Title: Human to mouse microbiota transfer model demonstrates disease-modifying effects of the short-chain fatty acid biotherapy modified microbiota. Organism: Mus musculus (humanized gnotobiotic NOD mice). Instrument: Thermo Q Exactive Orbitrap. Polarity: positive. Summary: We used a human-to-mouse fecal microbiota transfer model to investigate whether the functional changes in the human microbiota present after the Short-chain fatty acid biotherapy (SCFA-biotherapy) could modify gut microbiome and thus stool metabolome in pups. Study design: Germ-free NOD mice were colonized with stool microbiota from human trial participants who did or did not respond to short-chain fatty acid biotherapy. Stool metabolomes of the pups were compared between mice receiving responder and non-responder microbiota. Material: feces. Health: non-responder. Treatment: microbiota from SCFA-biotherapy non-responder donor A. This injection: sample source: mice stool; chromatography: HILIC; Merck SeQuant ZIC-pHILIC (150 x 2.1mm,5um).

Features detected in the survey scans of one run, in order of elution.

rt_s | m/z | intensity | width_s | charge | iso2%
351 | 404.1336 | 1.3e6 | 28 | - | -
351 | 333.1103 | 1.3e6 | 4 | - | -
351 | 354.1543 | 2.8e6 | 60 | - | -
351 | 368.1338 | 2.0e6 | 36 | - | -
351 | 307.1292 | 1.6e6 | 30 | - | -
351 | 306.0973 | 1.4e6 | 43 | - | -
351 | 207.0658 | 1.4e6 | 76 | - | -
351 | 313.1394 | 1.3e6 | 28 | - | -
351 | 384.1646 | 1.2e6 | 66 | - | -
352 | 265.1183 | 3.4e6 | 76 | - | -
352 | 362.1233 | 3.1e6 | 32 | - | -
352 | 381.1389 | 1.7e6 | 26 | - | -
352 | 265.0972 | 1.6e6 | 45 | - | -
352 | 434.1814 | 1.6e6 | 9 | - | -
352 | 227.1648 | 1.3e6 | 52 | - | -
352 | 468.1871 | 1.3e6 | 25 | - | -
352 | 435.1804 | 1.2e6 | 29 | - | -
353 | 450.1763 | 2.4e6 | 18 | - | -
353 | 348.1447 | 1.9e6 | 44 | - | -
353 | 198.1130 | 1.8e6 | 39 | - | -
353 | 378.1184 | 1.6e6 | 89 | - | -
353 | 274.1074 | 1.6e6 | 67 | - | -
353 | 395.1818 | 1.5e6 | 54 | - | -
353 | 258.0976 | 1.4e6 | 47 | - | -
353 | 273.1237 | 1.4e6 | 9 | - | -
353 | 393.1674 | 1.3e6 | 75 | - | -
353 | 220.0980 | 1.2e6 | 43 | - | -
353 | 211.0605 | 1.1e6 | 19 | - | -
353 | 246.1342 | 1.1e6 | 11 | - | -
353 | 409.1640 | 1.1e6 | 15 | - | -
353 | 347.1255 | 1.1e6 | 43 | - | -
353 | 227.0921 | 1.1e6 | 30 | - | -
353 | 411.1785 | 1.1e6 | 26 | - | -
354 | 322.1272 | 3.8e6 | 70 | - | -
354 | 241.0710 | 3.7e6 | 18 | - | -
354 | 282.1324 | 3.6e6 | 37 | - | -
354 | 273.0746 | 2.8e6 | 19 | - | -
354 | 366.1537 | 2.7e6 | 13 | - | -
354 | 334.1280 | 2.5e6 | 33 | - | -
354 | 282.0969 | 2.5e6 | 37 | - | -
354 | 408.1652 | 2.3e6 | 53 | - | -
354 | 398.1447 | 1.7e6 | 32 | - | -
354 | 302.1231 | 1.6e6 | 37 | - | -
354 | 302.1600 | 1.5e6 | 29 | - | -
354 | 302.1029 | 1.3e6 | 28 | - | -
354 | 556.2985 | 1.2e6 | 38 | - | -
354 | 367.1865 | 1.1e6 | 37 | - | -
355 | 280.1174 | 4.2e6 | 30 | - | -
355 | 266.1022 | 3.8e6 | 73 | - | -
355 | 336.1430 | 3.5e6 | 28 | - | -
355 | 242.1137 | 2.9e6 | 15 | - | -
355 | 240.0692 | 2.8e6 | 7 | - | -
355 | 296.1481 | 2.8e6 | 26 | - | -
355 | 252.0866 | 2.8e6 | 85 | - | -
355 | 190.1078 | 2.7e6 | 15 | - | -
355 | 210.0765 | 2.5e6 | 26 | - | -
355 | 195.1232 | 2.5e6 | 8 | - | -
355 | 308.1487 | 2.5e6 | 65 | - | -
355 | 237.1236 | 2.2e6 | 25 | - | -
355 | 339.1557 | 2.2e6 | 37 | - | -
355 | 346.1285 | 2.0e6 | 41 | - | -
355 | 249.1249 | 1.6e6 | 15 | - | -
355 | 396.1287 | 1.6e6 | 20 | - | -
355 | 335.1255 | 1.5e6 | 10 | - | -
355 | 293.1137 | 1.4e6 | 35 | - | -
355 | 381.1665 | 1.4e6 | 21 | - | -
355 | 195.0659 | 1.4e6 | 18 | - | -
355 | 297.0965 | 1.3e6 | 16 | - | -
355 | 358.1493 | 1.2e6 | 23 | - | -
355 | 344.1127 | 1.2e6 | 32 | - | -
356 | 324.1433 | 5.5e6 | 21 | - | -
356 | 338.1217 | 5.5e6 | 30 | 1 | -
356 | 281.1499 | 5.3e6 | 88 | - | -
356 | 239.1393 | 4.7e6 | 16 | - | -
356 | 342.1537 | 4.6e6 | 48 | - | -
356 | 256.1181 | 4.3e6 | 51 | - | -
356 | 225.1235 | 4.1e6 | 78 | - | -
356 | 340.1380 | 3.1e6 | 47 | - | -
356 | 298.1279 | 3.0e6 | 35 | - | -
356 | 312.1429 | 2.9e6 | 67 | - | -
356 | 308.1117 | 2.9e6 | 74 | - | -
356 | 320.1118 | 2.3e6 | 31 | - | -
356 | 379.1512 | 1.6e6 | 25 | - | -
356 | 410.1814 | 1.6e6 | 26 | - | -
356 | 276.0870 | 1.4e6 | 73 | - | -
356 | 305.1496 | 1.4e6 | 24 | - | -
356 | 422.1823 | 1.4e6 | 25 | - | -
356 | 144.1022 | 1.3e6 | 23 | - | -
356 | 392.1337 | 1.3e6 | 30 | - | -
356 | 271.1659 | 1.2e6 | 30 | - | -
356 | 359.1605 | 1.2e6 | 10 | - | -
357 | 226.1077 | 4.9e6 | 50 | - | -
357 | 364.1380 | 4.2e6 | 26 | - | -
357 | 294.1323 | 3.7e6 | 36 | - | -
357 | 188.1285 | 3.1e6 | 11 | - | -
357 | 316.1390 | 2.9e6 | 14 | - | -
357 | 240.0871 | 2.7e6 | 39 | - | -
357 | 266.1389 | 2.5e6 | 19 | - | -
357 | 231.1344 | 2.3e6 | 24 | - | -
357 | 361.1401 | 2.1e6 | 19 | - | -
357 | 226.1190 | 2.1e6 | 87 | - | -
357 | 368.1707 | 2.0e6 | 47 | - | -
357 | 332.1133 | 1.8e6 | 66 | - | -
357 | 254.1141 | 1.7e6 | 18 | - | -
357 | 152.0709 | 1.5e6 | 38 | - | -
357 | 271.1123 | 1.4e6 | 20 | - | -
357 | 371.1819 | 1.3e6 | 20 | - | -
358 | 268.1176 | 4.1e6 | 42 | - | -
358 | 130.0864 | 3.0e6 | 17 | - | -
358 | 242.1027 | 2.9e6 | 52 | - | -
358 | 272.0638 | 2.7e6 | 27 | - | -
358 | 194.0816 | 2.6e6 | 40 | - | -
358 | 264.1230 | 2.5e6 | 28 | - | -
358 | 338.1607 | 2.4e6 | 31 | - | -
358 | 262.1292 | 2.1e6 | 24 | - | -
358 | 201.0763 | 2.1e6 | 37 | - | -
358 | 304.1183 | 2.0e6 | 33 | - | -
358 | 250.1077 | 1.9e6 | 51 | - | -
358 | 363.1549 | 1.9e6 | 35 | - | -
358 | 327.1075 | 1.8e6 | 39 | - | -
358 | 284.1488 | 1.8e6 | 35 | - | -
358 | 285.1451 | 1.7e6 | 74 | - | -
358 | 206.0827 | 1.6e6 | 12 | - | -
358 | 246.0977 | 1.6e6 | 35 | - | -
358 | 268.0819 | 1.5e6 | 34 | - | -
358 | 342.1181 | 1.3e6 | 30 | - | -
358 | 426.1745 | 1.3e6 | 9 | - | -
358 | 257.1020 | 1.1e6 | 50 | - | -
358 | 290.1016 | 1.1e6 | 33 | - | -
359 | 248.0920 | 4.1e6 | 36 | - | -
359 | 296.1127 | 4.0e6 | 82 | - | -
359 | 254.1504 | 4.0e6 | 31 | - | -
359 | 184.0973 | 2.8e6 | 34 | - | -
359 | 270.1334 | 2.5e6 | 50 | - | -
359 | 233.1499 | 2.4e6 | 56 | - | -
359 | 286.1279 | 2.3e6 | 23 | - | -
359 | 116.0707 | 2.3e6 | 30 | - | -
359 | 202.1078 | 2.1e6 | 92 | - | -
359 | 257.0814 | 1.9e6 | 19 | - | -
359 | 138.0916 | 1.9e6 | 86 | - | -
359 | 237.0762 | 1.9e6 | 12 | - | -
359 | 291.1338 | 1.6e6 | 29 | - | -
359 | 104.0707 | 1.3e6 | 49 | - | -
359 | 336.1076 | 1.2e6 | 52 | - | -
359 | 442.3170 | 1.1e6 | 25 | - | -
360 | 258.1338 | 3.9e6 | 87 | - | -
360 | 328.1383 | 2.4e6 | 37 | - | -
360 | 198.0766 | 2.1e6 | 83 | - | -
360 | 301.1397 | 1.4e6 | 17 | - | -
360 | 276.1449 | 1.4e6 | 42 | - | -
360 | 372.1649 | 1.3e6 | 23 | - | -
361 | 292.1177 | 4.4e6 | 75 | - | -
361 | 269.1131 | 3.8e6 | 22 | - | -
361 | 241.1182 | 2.4e6 | 52 | - | -
361 | 165.0549 | 1.9e6 | 28 | - | -
361 | 397.1131 | 1.8e6 | 35 | - | -
361 | 649.9524 | 1.4e6 | 61 | - | -
361 | 100.0675 | 1.3e6 | 5 | - | -
361 | 100.0815 | 1.2e6 | 10 | - | -
361 | 239.0749 | 1.2e6 | 30 | - | -
361 | 334.1649 | 1.2e6 | 7 | - | -
361 | 356.1704 | 1.2e6 | 42 | - | -
361 | 282.1457 | 1.2e6 | 24 | - | -
361 | 239.0555 | 1.2e6 | 20 | - | -
361 | 268.1294 | 1.1e6 | 26 | - | -
361 | 222.0765 | 2.9e6 | 66 | - | -
361 | 224.0921 | 2.8e6 | 38 | - | -
361 | 252.1231 | 2.6e6 | 105 | - | -
361 | 325.0918 | 2.6e6 | 28 | - | -
361 | 326.1228 | 2.6e6 | 30 | - | -
361 | 383.1538 | 2.1e6 | 33 | - | -
361 | 314.1227 | 2.0e6 | 25 | - | -
361 | 356.1337 | 1.7e6 | 18 | - | -
361 | 262.1075 | 1.7e6 | 58 | - | -
361 | 228.0871 | 1.7e6 | 38 | - | -
361 | 223.1079 | 1.4e6 | 26 | - | -
361 | 235.1080 | 1.2e6 | 64 | - | -
362 | 203.1394 | 5.5e6 | 73 | - | -
362 | 267.1341 | 4.2e6 | 43 | - | -
362 | 196.0973 | 4.0e6 | 76 | - | -
362 | 278.1019 | 3.3e6 | 59 | - | -
362 | 244.1183 | 3.0e6 | 80 | - | -
362 | 140.0708 | 2.6e6 | 46 | - | -
362 | 218.0928 | 2.6e6 | 19 | - | -
362 | 100.0837 | 2.2e6 | 28 | - | -
362 | 232.1183 | 2.1e6 | 48 | - | -
362 | 251.1029 | 1.8e6 | 44 | - | -
362 | 264.0868 | 1.6e6 | 29 | - | -
362 | 284.1256 | 1.5e6 | 73 | - | -
362 | 213.1237 | 1.4e6 | 40 | - | -
362 | 193.0500 | 1.2e6 | 20 | - | -
362 | 239.1026 | 1.2e6 | 73 | - | -
362 | 391.1546 | 1.1e6 | 7 | - | -
363 | 224.1034 | 4.6e6 | 80 | - | -
363 | 236.0922 | 4.2e6 | 77 | - | -
363 | 281.0914 | 4.0e6 | 24 | - | -
363 | 263.1026 | 2.7e6 | 45 | - | -
363 | 216.1234 | 2.1e6 | 60 | - | -
363 | 220.1184 | 2.0e6 | 50 | - | -
363 | 111.0442 | 1.9e6 | 78 | - | -
363 | 234.0767 | 1.8e6 | 73 | - | -
363 | 166.0866 | 1.6e6 | 25 | - | -
363 | 360.1651 | 1.6e6 | 35 | - | -
363 | 100.0822 | 1.6e6 | 6 | - | -
363 | 345.1178 | 1.6e6 | 16 | - | -
363 | 176.0922 | 1.3e6 | 75 | - | -
363 | 276.1083 | 1.3e6 | 56 | - | -
363 | 424.1606 | 1.1e6 | 70 | - | -
364 | 229.1550 | 3.1e6 | 82 | - | -
364 | 284.1122 | 2.7e6 | 47 | - | -
364 | 170.0815 | 2.3e6 | 91 | - | -
364 | 151.0967 | 2.2e6 | 44 | - | -
364 | 304.1392 | 2.1e6 | 36 | - | -
364 | 277.1185 | 1.9e6 | 28 | - | -
364 | 274.1290 | 1.9e6 | 80 | - | -
364 | 186.1129 | 1.6e6 | 26 | - | -
364 | 305.1135 | 1.5e6 | 32 | - | -
364 | 204.1235 | 1.5e6 | 39 | - | -
364 | 183.0657 | 1.4e6 | 57 | - | -
364 | 290.1377 | 1.3e6 | 32 | - | -
365 | 243.0868 | 4.7e6 | 75 | - | -
365 | 370.1489 | 3.2e6 | 43 | - | -
365 | 309.1434 | 2.7e6 | 52 | - | -
365 | 295.1287 | 2.4e6 | 37 | - | -
365 | 255.1339 | 2.3e6 | 44 | - | -
365 | 288.1432 | 2.3e6 | 31 | - | -
365 | 129.0548 | 1.6e6 | 89 | - | -
365 | 259.0749 | 1.1e6 | 32 | - | -
366 | 326.1584 | 3.4e6 | 68 | - | -
366 | 262.1652 | 2.7e6 | 66 | - | -
366 | 314.1597 | 1.8e6 | 15 | - | -
366 | 325.1394 | 1.5e6 | 23 | - | -
366 | 362.1431 | 1.4e6 | 21 | - | -
366 | 245.1023 | 1.2e6 | 43 | - | -
366 | 248.1135 | 1.1e6 | 77 | - | -
366 | 171.0655 | 1.1e6 | 45 | - | -
367 | 294.0970 | 4.5e6 | 70 | - | -
367 | 270.0975 | 4.0e6 | 103 | - | -
367 | 283.1417 | 3.9e6 | 47 | - | -
367 | 260.1133 | 2.7e6 | 36 | - | -
367 | 100.0649 | 2.6e6 | 15 | - | -
367 | 188.0922 | 2.4e6 | 95 | - | -
367 | 271.0319 | 1.8e6 | 4 | - | -
367 | 168.0659 | 1.6e6 | 18 | - | -
367 | 396.1659 | 1.6e6 | 50 | - | -
367 | 144.0658 | 1.4e6 | 53 | - | -
367 | 323.1242 | 1.4e6 | 70 | - | -
367 | 126.0551 | 1.3e6 | 26 | - | -
367 | 357.1663 | 1.3e6 | 41 | - | -
367 | 214.1182 | 1.1e6 | 62 | - | -
368 | 186.0765 | 3.7e6 | 79 | - | -
368 | 238.1078 | 3.3e6 | 39 | - | -
368 | 300.1434 | 2.5e6 | 62 | - | -
368 | 253.1184 | 2.1e6 | 46 | - | -
368 | 100.0811 | 2.0e6 | 24 | - | -
368 | 315.1556 | 1.9e6 | 28 | - | -
368 | 286.1413 | 1.7e6 | 39 | - | -
368 | 329.1352 | 1.2e6 | 34 | - | -
369 | 172.0972 | 2.4e6 | 96 | - | -
369 | 337.1399 | 2.2e6 | 39 | - | -
369 | 273.1452 | 1.8e6 | 17 | - | -
369 | 324.1590 | 1.7e6 | 23 | - | -
369 | 259.1289 | 1.7e6 | 5 | - | -
369 | 203.0919 | 1.4e6 | 76 | - | -
369 | 261.1453 | 1.3e6 | 80 | - | -
369 | 318.1548 | 1.1e6 | 23 | - | -
369 | 473.2146 | 1.1e6 | 16 | - | -
370 | 174.0765 | 3.0e6 | 83 | - | -
370 | 100.0873 | 3.0e6 | 6 | - | -
370 | 271.1296 | 2.5e6 | 21 | - | -
370 | 100.0633 | 2.1e6 | 17 | - | -
370 | 256.1297 | 1.3e6 | 26 | - | -
370 | 281.1140 | 1.3e6 | 29 | - | -
370 | 260.1280 | 1.2e6 | 26 | - | -
371 | 211.1081 | 2.5e6 | 41 | - | -
371 | 231.0868 | 1.1e6 | 52 | - | -
372 | 267.1212 | 1.1e6 | 52 | - | -
373 | 141.1137 | 1.5e6 | 46 | - | -
373 | 322.1444 | 1.5e6 | 24 | - | -
374 | 273.0856 | 3.3e6 | 26 | - | -
376 | 168.1234 | 1.1e6 | 44 | - | -
378 | 285.1573 | 2.6e6 | 71 | - | -
378 | 192.0690 | 1.7e6 | 46 | - | -
379 | 101.0728 | 1.1e6 | 34 | - | -
380 | 130.1592 | 1.1e6 | 98 | - | -
382 | 100.0784 | 2.5e6 | 5 | - | -
382 | 238.1288 | 2.0e6 | 77 | - | -
382 | 184.0609 | 4.2e6 | 16 | - | -
392 | 440.2775 | 2.4e6 | 46 | - | -
392 | 195.1232 | 2.0e6 | 7 | - | -
394 | 218.1028 | 1.6e6 | 106 | - | -
399 | 195.0658 | 1.1e6 | 18 | - | -
401 | 240.0691 | 1.3e6 | 9 | - | -
402 | 269.1129 | 2.6e6 | 14 | - | -
402 | 255.0657 | 1.9e6 | 27 | - | -
403 | 273.0851 | 2.5e6 | 21 | - | -
403 | 334.0894 | 1.7e6 | 65 | - | -
403 | 271.1054 | 1.1e6 | 19 | - | -
404 | 134.0813 | 2.5e6 | 92 | - | -
405 | 271.1121 | 1.2e6 | 26 | - | -
406 | 294.0669 | 3.9e6 | 32 | - | -
407 | 225.0763 | 2.7e6 | 75 | - | -
407 | 309.0374 | 2.6e6 | 33 | - | -
407 | 235.0603 | 2.4e6 | 89 | - | -
408 | 563.1375 | 4.9e6 | 23 | 1 | 9
411 | 254.1502 | 2.2e6 | 23 | - | -
412 | 100.0651 | 1.7e6 | 12 | - | -
412 | 100.0826 | 1.7e6 | 22 | - | -
412 | 452.1538 | 1.4e6 | 34 | - | -
413 | 212.1039 | 1.9e6 | 56 | - | -
413 | 216.0871 | 1.1e6 | 84 | - | -
414 | 237.0869 | 1.3e6 | 55 | - | -
415 | 100.0690 | 1.6e6 | 19 | - | -
418 | 100.0868 | 2.3e6 | 10 | - | -
420 | 124.0588 | 1.1e6 | 49 | - | -
425 | 186.0937 | 1.2e6 | 54 | - | -
426 | 100.0869 | 1.1e6 | 3 | - | -
427 | 182.0804 | 5.0e6 | 95 | - | -
440 | 119.0817 | 1.3e6 | 6 | - | -
444 | 276.1959 | 1.6e6 | 48 | 1 | -
445 | 452.3222 | 1.6e6 | 66 | - | -
447 | 144.9824 | 3.8e6 | 18 | - | -
447 | 146.9806 | 1.9e6 | 17 | - | -
448 | 520.3648 | 1.6e6 | 14 | 1 | -
448 | 518.3486 | 2.9e6 | 22 | - | -
450 | 292.2125 | 1.7e6 | 5 | - | -
450 | 621.3137 | 1.3e6 | 7 | - | -
450 | 630.2986 | 1.1e6 | 5 | - | -
451 | 362.2541 | 3.3e6 | 6 | - | -
451 | 309.2062 | 1.8e6 | 6 | - | -
451 | 293.2117 | 1.3e6 | 11 | - | -
451 | 229.1439 | 1.1e6 | 5 | - | -
451 | 603.3026 | 1.1e6 | 8 | - | -
452 | 351.1550 | 3.2e6 | 14 | - | -
452 | 217.1551 | 1.6e6 | 11 | - | -
453 | 325.1545 | 1.6e6 | 6 | - | -
453 | 522.3554 | 1.4e6 | 6 | - | -
453 | 255.0658 | 1.2e6 | 6 | - | -
454 | 524.3722 | 2.5e6 | 10 | 1 | -
454 | 701.4944 | 2.5e6 | 7 | - | -
454 | 238.0715 | 2.2e6 | 12 | - | -
454 | 453.8458 | 2.1e6 | 5 | - | -
454 | 395.1605 | 1.1e6 | 16 | - | -
455 | 281.0921 | 5.7e6 | 6 | - | -
455 | 355.1865 | 3.3e6 | 13 | - | -
455 | 420.1663 | 1.4e6 | 6 | - | -
455 | 347.1261 | 1.1e6 | 8 | - | -
456 | 174.1130 | 4.1e6 | 10 | - | -
456 | 301.1035 | 2.1e6 | 3 | - | -
456 | 391.2092 | 2.0e6 | 13 | - | -
456 | 478.2932 | 1.6e6 | 4 | - | -
456 | 273.1235 | 1.4e6 | 10 | - | -
456 | 415.1868 | 1.2e6 | 5 | - | -
457 | 280.1176 | 4.4e6 | 13 | - | -
457 | 370.1491 | 4.3e6 | 24 | - | -
457 | 368.1701 | 3.8e6 | 5 | - | -
457 | 338.1239 | 3.6e6 | 5 | - | -
457 | 364.1387 | 3.5e6 | 12 | - | -
457 | 338.1604 | 3.5e6 | 6 | - | -
457 | 219.0870 | 3.2e6 | 5 | - | -
457 | 336.1443 | 3.2e6 | 9 | - | -
457 | 321.1439 | 3.1e6 | 10 | - | -
457 | 468.1862 | 2.7e6 | 8 | - | -
457 | 365.1710 | 2.3e6 | 10 | - | -
457 | 277.1186 | 2.3e6 | 9 | - | -
457 | 304.1184 | 2.3e6 | 17 | - | -
457 | 334.1291 | 2.2e6 | 9 | - | -
457 | 327.1076 | 2.1e6 | 14 | - | -
457 | 447.1296 | 2.0e6 | 8 | - | -
457 | 424.2791 | 2.0e6 | 5 | - | -
457 | 394.1506 | 1.9e6 | 13 | - | -
457 | 378.1545 | 1.8e6 | 8 | - | -
457 | 302.3059 | 1.7e6 | 11 | - | -
457 | 410.1820 | 1.7e6 | 6 | - | -
457 | 390.1553 | 1.7e6 | 6 | - | -
457 | 422.1817 | 1.6e6 | 6 | - | -
457 | 279.1710 | 1.5e6 | 9 | - | -
457 | 315.1348 | 1.4e6 | 8 | - | -
457 | 377.1356 | 1.4e6 | 11 | - | -
457 | 380.1709 | 1.4e6 | 7 | - | -
457 | 422.1453 | 1.4e6 | 5 | - | -
457 | 381.1171 | 1.3e6 | 8 | - | -
457 | 426.1758 | 1.2e6 | 20 | - | -
457 | 379.1863 | 1.1e6 | 7 | - | -
458 | 279.1344 | 5.5e6 | 13 | - | -
458 | 254.1389 | 5.3e6 | 16 | - | -
458 | 196.1338 | 5.0e6 | 5 | - | -
458 | 306.1339 | 4.9e6 | 5 | - | -
458 | 220.0976 | 4.9e6 | 15 | - | -
458 | 426.2630 | 4.7e6 | 5 | - | -
458 | 323.1237 | 4.7e6 | 5 | - | -
458 | 337.1760 | 4.5e6 | 6 | - | -
458 | 326.2697 | 4.5e6 | 5 | - | -
458 | 127.0505 | 4.4e6 | 7 | - | -
458 | 323.1598 | 4.3e6 | 13 | - | -
458 | 402.2852 | 4.2e6 | 5 | - | -
458 | 266.1245 | 4.2e6 | 5 | - | -
458 | 595.3495 | 4.2e6 | 5 | - | -
458 | 264.1232 | 4.1e6 | 20 | - | -
458 | 296.1480 | 4.0e6 | 8 | - | -
